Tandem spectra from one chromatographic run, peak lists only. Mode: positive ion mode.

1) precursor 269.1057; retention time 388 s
172.006 5
182.049 7
183.053 10
184.045 100
185.049 9
223.053 10
233.065 6
250.091 16
250.154 2
251.095 3
269.105 21

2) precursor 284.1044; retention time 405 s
70.066 2
130.065 53
132.081 3
152.070 12
170.060 7
198.128 2
199.086 71
200.090 3
213.138 2
221.117 3
227.081 100
228.084 7
242.118 7
249.112 7
257.164 2
266.129 22
267.116 9
284.103 74

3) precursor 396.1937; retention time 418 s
70.066 2
110.071 1
156.077 2
179.118 1
207.112 3
262.134 23
263.137 2
396.191 100

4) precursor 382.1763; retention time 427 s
69.034 1
70.066 2
72.081 4
84.081 1
86.097 2
99.044 1
116.071 1
120.081 1
128.071 1
144.048 1
182.049 22
197.853 1
214.022 1
236.038 4
248.096 3
248.118 27
249.123 2
266.107 39
267.111 1
382.177 100

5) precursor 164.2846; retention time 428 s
105.070 100
106.073 6
122.097 63
123.100 4

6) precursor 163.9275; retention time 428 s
105.070 100
122.097 67

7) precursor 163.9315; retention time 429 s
105.070 100
122.097 61

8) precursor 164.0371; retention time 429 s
105.070 100
106.073 3
122.097 65

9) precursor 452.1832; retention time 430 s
70.066 6
102.038 6
131.064 8
149.074 100
150.078 4
174.055 28
261.127 29

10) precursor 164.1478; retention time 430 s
105.070 100
106.073 4
122.097 67

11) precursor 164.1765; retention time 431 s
105.070 100
106.073 5
122.097 63
123.100 3

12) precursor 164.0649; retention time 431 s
105.070 100
106.073 3
122.097 65

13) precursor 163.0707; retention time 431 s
105.070 100
122.096 72

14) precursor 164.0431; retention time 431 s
105.070 100
122.097 63

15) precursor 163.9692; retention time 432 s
105.070 100
106.073 3
122.097 68

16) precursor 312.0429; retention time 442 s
70.066 2
113.964 2
130.065 100
131.069 3
165.102 2
194.028 3
194.100 8
196.112 3
201.011 12
204.011 11
217.990 26
225.139 4
232.079 52
233.082 3
236.001 13
241.007 3
241.062 2
245.037 20
254.118 11
259.017 8
267.148 3
271.144 11
276.068 26
289.027 8
294.078 24

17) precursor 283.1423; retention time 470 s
69.071 1
84.056 4
110.035 3
128.046 6
138.066 1
237.139 5
238.097 1
239.154 1
240.111 1
241.133 2
242.117 5
246.195 1
264.207 27
265.134 2
265.210 8
283.144 100

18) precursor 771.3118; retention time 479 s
70.066 9
126.055 4
130.065 5
198.127 17
212.107 2
213.123 2
257.165 22
285.159 100
286.163 8
307.094 2

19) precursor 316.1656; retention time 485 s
69.071 13
70.074 5
146.060 6
147.064 6
185.107 4
188.070 2
189.074 4
201.147 2
211.123 6
214.123 6
215.126 15
216.129 2
228.152 2
256.133 18
257.136 100
258.139 19
270.160 2
274.162 10
275.165 2
316.165 17

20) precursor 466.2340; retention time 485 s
332.087 2
332.176 53
333.178 6
466.234 100

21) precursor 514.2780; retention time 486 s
70.066 4
120.081 4
180.076 8
206.055 13
224.066 17
238.123 4
256.134 3
265.954 2
276.207 22
312.114 8
313.122 15
360.228 59
361.232 2
378.238 100
379.241 4
514.279 4

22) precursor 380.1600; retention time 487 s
69.071 17
70.066 3
70.917 12
86.097 3
89.932 2
91.051 2
118.021 2
130.066 2
133.085 2
140.828 2
148.135 2
176.068 10
180.052 13
198.127 3
200.107 4
202.086 3
203.929 2
267.160 3
283.181 3
292.108 4
294.054 3
294.087 100
294.119 5
295.090 10
314.971 3
362.153 3
380.159 32

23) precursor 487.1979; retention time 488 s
74.082 3
103.105 4
166.094 3
198.127 4
256.134 6
321.144 3
333.931 3
343.127 26
427.175 7
487.198 100

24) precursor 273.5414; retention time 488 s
69.071 11
146.060 7
188.071 4
214.122 14
256.133 100
257.136 16

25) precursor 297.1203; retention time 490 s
69.071 24
144.081 3
146.060 20
214.122 29
215.126 3
238.083 6
256.133 100
257.136 11
297.121 14

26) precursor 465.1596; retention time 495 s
69.034 2
331.101 100
332.104 10
332.172 3
465.159 89

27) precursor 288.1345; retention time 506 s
69.071 4
198.128 2
200.107 7
202.050 8
213.102 3
214.123 14
215.126 2
224.106 10
226.123 1
242.131 54
243.132 3
243.153 6
247.107 2
270.112 29
271.116 4
288.134 100

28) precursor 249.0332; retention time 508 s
70.066 3
72.027 2
105.070 2
120.044 100
121.048 3
129.996 7
167.063 12
177.066 2
209.074 28
230.027 3
231.071 33
232.074 8
249.033 42

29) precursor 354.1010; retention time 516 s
116.071 4
161.071 14
189.066 19
194.027 14
207.113 3
211.144 4
238.017 9
292.100 22
293.103 2
312.141 2
322.143 7
336.090 100
337.091 9
354.100 21

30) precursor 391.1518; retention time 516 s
86.097 4
102.037 4
131.064 4
132.048 3
149.023 9
149.074 49
150.077 3
152.057 58
198.127 6
200.107 4
237.110 3
240.102 100
241.105 8
242.118 23
243.121 6
391.149 20

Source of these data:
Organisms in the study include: Maribacter ulvicola strain DSM 15366, Algoriphagus sp. PR1, Zobellia uliginosa, Labrenzia sp. 011
Preparation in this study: Cultures in marine broth; SPE extraction eluted with 20, 50 and 100% methanol; analysed by high-resolution ESI LC-MS/MS.
Medium: marine broth
Extract: SPE with methanol steps (20, 50, 100%)
Study: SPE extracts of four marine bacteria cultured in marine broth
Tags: Marine bacteria
